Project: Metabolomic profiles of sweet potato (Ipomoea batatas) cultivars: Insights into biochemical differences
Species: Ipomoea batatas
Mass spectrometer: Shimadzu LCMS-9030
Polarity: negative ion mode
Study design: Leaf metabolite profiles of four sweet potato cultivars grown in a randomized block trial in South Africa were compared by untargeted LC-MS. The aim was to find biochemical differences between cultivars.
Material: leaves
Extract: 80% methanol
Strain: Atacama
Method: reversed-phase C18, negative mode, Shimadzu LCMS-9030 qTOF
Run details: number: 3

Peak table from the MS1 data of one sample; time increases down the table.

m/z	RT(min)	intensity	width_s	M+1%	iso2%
676.2549	6.25	1.4e3	2	58	-
716.2571	6.25	1.3e3	4	-	-
725.3249	6.25	1.2e3	4	69	-
921.3585	6.25	1.2e3	6	-	-
724.7709	6.25	1.1e3	5	-	-
720.5316	6.25	1.1e3	2	-	-
716.1871	6.25	1.1e3	3	-	-
719.1951	6.25	1.0e3	1	-	-
724.2387	6.25	3.6e3	5	-	-
808.3158	6.25	3.0e3	7	37	-
723.6114	6.25	2.3e3	5	-	-
974.5256	6.25	2.1e3	5	-	-
724.4861	6.25	1.9e3	5	-	-
743.3472	6.25	1.8e3	6	-	-
277.1564	6.25	1.6e3	4	-	-
724.1316	6.25	1.5e3	4	-	-
718.3025	6.25	1.4e3	3	-	-
723.9420	6.25	1.4e3	6	-	-
712.0778	6.25	1.3e3	2	-	-
712.2203	6.25	1.2e3	2	-	-
724.5443	6.25	1.2e3	3	-	-
675.9385	6.25	1.1e3	3	50	-
712.9258	6.25	1.1e3	5	-	-
717.2793	6.25	1.1e3	3	-	-
726.0031	6.25	9.7e2	5	-	-
723.2770	6.25	4.3e3	4	-	-
722.9045	6.25	3.0e3	5	-	-
723.6965	6.25	2.7e3	5	-	-
717.9824	6.25	1.8e3	3	-	-
725.5718	6.25	1.4e3	5	-	-
721.1024	6.25	1.3e3	4	-	-
726.1528	6.25	1.2e3	5	-	-
714.5106	6.25	1.2e3	3	65	-
712.9922	6.25	1.2e3	6	-	-
717.4652	6.25	1.2e3	2	96	-
677.1335	6.25	1.1e3	4	-	-
778.2904	6.25	1.0e3	6	-	-
725.4187	6.25	1.0e3	5	-	-
679.3720	6.25	1.0e3	5	-	-
775.2840	6.26	3.8e3	7	-	-
723.7889	6.26	3.3e3	3	-	-
712.4361	6.26	2.1e3	3	-	-
715.1152	6.26	1.9e3	2	-	-
712.2747	6.26	1.8e3	2	-	-
712.0257	6.26	1.7e3	4	-	-
675.1846	6.26	1.6e3	2	-	-
715.9787	6.26	1.5e3	1	-	-
717.9555	6.26	1.5e3	5	-	-
724.9470	6.26	1.4e3	6	-	-
714.9957	6.26	1.3e3	1	-	-
795.3034	6.26	1.3e3	7	-	-
416.1498	6.26	1.2e3	6	-	-
718.4265	6.26	1.1e3	2	-	-
716.4079	6.26	1.1e3	3	100	-
803.2739	6.26	1.1e3	6	-	-
717.6975	6.26	1.1e3	2	-	-
723.0020	6.26	4.1e3	5	37	-
973.5219	6.26	3.6e3	5	-	-
793.2969	6.26	3.3e3	8	-	-
858.3458	6.26	1.9e3	6	-	-
715.5340	6.26	1.4e3	4	78	-
721.0752	6.26	1.3e3	4	-	-
718.3562	6.26	1.2e3	2	-	-
718.0128	6.26	1.2e3	2	-	-
716.8616	6.26	1.2e3	2	123	-
718.8289	6.26	1.1e3	4	-	-
720.9795	6.26	1.0e3	2	-	-
677.2432	6.26	1.0e3	1	-	-
724.7374	6.26	9.9e2	6	-	-
718.5718	6.27	1.7e3	3	-	-
721.1499	6.27	1.6e3	1	-	-
725.6735	6.27	1.3e3	4	-	-
717.7333	6.27	1.2e3	2	-	-
527.2542	6.27	1.7e3	8	-	-
713.1502	6.27	1.7e3	2	-	-
724.8321	6.27	1.4e3	6	-	-
720.2537	6.27	1.3e3	2	-	-
712.1264	6.27	1.2e3	2	-	-
717.3473	6.27	1.1e3	1	-	-
718.2815	6.27	1.1e3	2	-	-
712.1650	6.27	1.2e3	3	-	-
765.2544	6.27	1.1e3	10	-	-
715.4803	6.27	1.1e3	3	-	-
718.4915	6.27	9.7e2	2	-	-
721.2208	6.28	1.9e3	2	-	-
711.2304	6.28	1.7e3	3	-	-
703.2231	6.28	1.6e3	4	-	-
715.2691	6.28	1.3e3	1	106	-
721.8562	6.28	1.2e3	2	-	-
714.2481	6.28	2.2e3	17	-	-
722.4613	6.28	1.4e3	2	-	-
722.4372	6.28	1.9e3	2	-	-
721.1767	6.28	1.5e3	2	-	-
781.2328	6.28	1.4e3	3	-	-
295.2283	6.29	1.0e3	4	-	-
635.2289	6.29	4.1e3	18	33	47
574.5113	6.29	1.6e3	1	-	-
764.2495	6.29	1.5e3	10	-	-
576.6129	6.29	1.1e3	4	-	-
579.1847	6.30	2.7e3	2	-	-
697.3661	6.30	2.7e3	4	36	-
697.2282	6.30	2.7e3	5	-	-
715.2485	6.30	1.2e3	3	-	-
575.2114	6.30	1.6e3	1	-	-
576.6722	6.30	1.4e3	1	-	-
574.9805	6.30	1.3e3	1	-	-
575.0865	6.30	1.2e3	2	-	-
576.8733	6.30	1.1e3	2	-	-
572.7211	6.30	9.7e2	2	-	-
582.1692	6.30	2.1e3	19	70	-
576.8550	6.30	2.1e3	1	-	-
800.2265	6.30	2.0e3	10	51	-
575.6183	6.30	1.6e3	3	-	-
648.2611	6.30	1.3e3	18	-	-
573.4487	6.30	1.2e3	2	-	-
836.2035	6.30	1.2e3	10	-	-
581.4457	6.30	1.1e3	15	-	-
579.2175	6.31	2.8e3	4	-	-
677.1937	6.31	1.9e3	4	-	-
676.1904	6.31	1.8e3	6	-	-
581.9683	6.31	1.6e3	2	50	-
594.1404	6.31	1.1e3	3	-	-
579.9734	6.31	3.5e3	14	-	-
579.5413	6.31	2.4e3	11	-	-
574.4901	6.31	2.3e3	2	-	-
576.9573	6.31	1.8e3	2	-	-
197.8079	6.31	1.4e3	2	-	-
575.8913	6.31	1.2e3	2	-	-
580.8670	6.31	1.1e3	16	-	-
195.8109	6.31	1.0e3	2	-	-
580.1348	6.32	3.0e3	4	-	-
576.9268	6.32	2.3e3	2	-	-
576.0768	6.32	1.9e3	2	-	-
574.6735	6.32	1.8e3	1	-	-
574.5811	6.32	1.6e3	2	-	-
575.3349	6.32	9.7e2	2	-	-
707.2287	6.32	9.7e2	5	-	-
579.1953	6.32	3.9e3	3	-	-
578.6479	6.32	3.1e3	7	-	-
576.2545	6.32	2.2e3	5	-	-
579.5730	6.32	1.7e3	11	-	-
802.2252	6.32	1.4e3	10	-	-
581.5526	6.32	1.3e3	14	-	-
574.0853	6.32	1.2e3	1	-	-
575.4148	6.32	1.2e3	3	69	-
574.1551	6.32	1.1e3	3	-	-
298.1564	6.32	1.1e3	8	-	-
574.2822	6.32	1.1e3	2	112	-
579.6242	6.32	1.0e3	4	-	-
581.3554	6.32	9.9e2	13	-	-
580.9536	6.32	1.8e3	8	-	-
575.3819	6.32	1.7e3	1	-	-
573.6012	6.32	1.7e3	2	-	-
573.1355	6.32	1.2e3	3	-	-
578.5889	6.33	3.4e3	13	-	-
575.6711	6.33	2.3e3	1	-	-
593.6970	6.33	1.7e3	2	-	-
574.5262	6.33	1.7e3	1	91	-
574.2940	6.33	1.7e3	2	78	-
574.4371	6.33	1.7e3	2	-	-
573.1930	6.33	1.4e3	2	-	-
593.8116	6.33	1.3e3	1	-	-
582.0398	6.33	1.3e3	16	-	-
581.5881	6.33	1.2e3	15	61	-
720.1386	6.33	1.1e3	7	-	-
576.3346	6.33	1.1e3	2	-	-
576.5869	6.33	1.0e3	4	-	-
579.9117	6.33	4.1e3	13	-	-
578.5651	6.33	3.0e3	15	-	-
579.8010	6.33	2.6e3	7	47	-
576.7908	6.33	1.8e3	3	-	-
718.1388	6.33	1.8e3	7	-	-
581.0609	6.33	1.6e3	14	74	-
575.9425	6.33	1.4e3	3	-	-
573.2486	6.33	1.4e3	2	-	-
574.0194	6.33	9.7e2	3	-	-
576.6607	6.34	1.8e3	2	-	-
594.8490	6.34	1.1e3	10	-	-
595.0191	6.34	9.8e2	3	-	-
722.0321	6.34	2.7e3	5	-	-
579.4760	6.34	2.5e3	14	-	-
574.9339	6.34	1.9e3	4	-	-
593.8704	6.34	1.6e3	4	-	-
579.7056	6.34	1.5e3	11	-	-
594.8954	6.34	1.5e3	2	-	-
576.8908	6.34	1.4e3	1	-	-
594.9308	6.34	1.2e3	8	-	-
722.1792	6.34	2.3e3	2	-	-
575.6597	6.34	2.1e3	2	-	-
724.1647	6.34	1.4e3	4	-	-
573.7403	6.34	1.4e3	1	-	-
724.2678	6.34	1.2e3	6	-	-
723.5405	6.34	1.1e3	2	-	-
719.1974	6.34	1.1e3	5	-	-
594.9610	6.34	1.0e3	9	58	-
721.1458	6.34	9.8e2	3	-	-
721.9974	6.35	3.4e3	3	-	-
580.3978	6.35	2.1e3	15	116	-
721.7983	6.35	1.8e3	3	90	-
576.8355	6.35	1.6e3	2	-	-
